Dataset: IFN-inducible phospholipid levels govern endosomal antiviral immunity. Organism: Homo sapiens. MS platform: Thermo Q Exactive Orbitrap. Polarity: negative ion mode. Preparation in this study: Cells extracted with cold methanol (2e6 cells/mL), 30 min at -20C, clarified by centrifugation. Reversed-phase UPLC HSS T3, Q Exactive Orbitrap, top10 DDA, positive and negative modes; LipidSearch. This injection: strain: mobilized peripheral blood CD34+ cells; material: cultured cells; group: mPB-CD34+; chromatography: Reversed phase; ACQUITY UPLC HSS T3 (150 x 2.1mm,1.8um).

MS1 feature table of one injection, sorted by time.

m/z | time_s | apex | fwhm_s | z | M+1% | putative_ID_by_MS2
311.170 | 693 | 1.6e6 | 295 | 1 | 18 |
325.186 | 693 | 1.4e6 | 295 | 1 | 21 | C18H29O3S-
378.278 | 693 | 1.4e5 | 384 | - | - |
396.148 | 693 | 1.3e5 | 283 | - | - |
424.179 | 693 | 7.3e4 | 293 | - | - |
190.859 | 693 | 5.3e4 | 159 | - | - |
913.585 | 693 | 4.9e4 | 10 | 1 | 54 |
161.913 | 693 | 4.0e4 | 158 | - | - |
297.154 | 695 | 5.9e5 | 294 | - | - |
515.391 | 696 | 1.1e5 | 10 | 1 | 41 |
382.132 | 697 | 4.7e4 | 279 | - | - |
377.274 | 699 | 6.1e5 | 389 | - | - |
569.339 | 699 | 7.5e4 | 113 | - | - |
509.354 | 699 | 4.5e4 | 172 | - | - |
305.180 | 700 | 6.6e4 | 6 | - | - |
874.668 | 703 | 6.9e4 | 54 | - | - |
327.181 | 703 | 6.4e4 | 284 | - | - |
762.478 | 703 | 4.7e4 | 24 | 1 | 58 |
699.481 | 704 | 2.0e5 | 28 | 1 | 56 |
586.329 | 704 | 1.5e5 | 116 | 1 | 41 |
858.683 | 704 | 1.3e5 | 60 | 1 | 28 |
1175.781 | 704 | 1.3e5 | 6 | - | - |
658.369 | 704 | 9.4e4 | 166 | - | - |
730.573 | 704 | 7.3e4 | 88 | 1 | 38 |
265.149 | 704 | 7.1e4 | 276 | 1 | 17 |
583.355 | 704 | 5.9e4 | 96 | - | - |
863.570 | 704 | 5.0e4 | 11 | 1 | 55 |
150.067 | 704 | 4.4e4 | 74 | - | - |
491.361 | 706 | 9.8e5 | 142 | 1 | 35 |
505.377 | 706 | 5.9e5 | 142 | - | - |
245.896 | 706 | 3.6e5 | 96 | 1 | 5 |
449.314 | 706 | 2.8e5 | 92 | 1 | 30 |
463.330 | 706 | 1.9e5 | 96 | 1 | 31 |
871.695 | 706 | 1.1e5 | 61 | - | - | C49H96N2O8P-
410.163 | 706 | 9.8e4 | 293 | - | - |
369.160 | 706 | 9.0e4 | 307 | - | - |
497.169 | 706 | 8.8e4 | 277 | 1 | 28 |
217.879 | 706 | 6.2e4 | 131 | - | - |
701.418 | 706 | 6.0e4 | 231 | - | - |
367.245 | 706 | 5.1e4 | 375 | - | - |
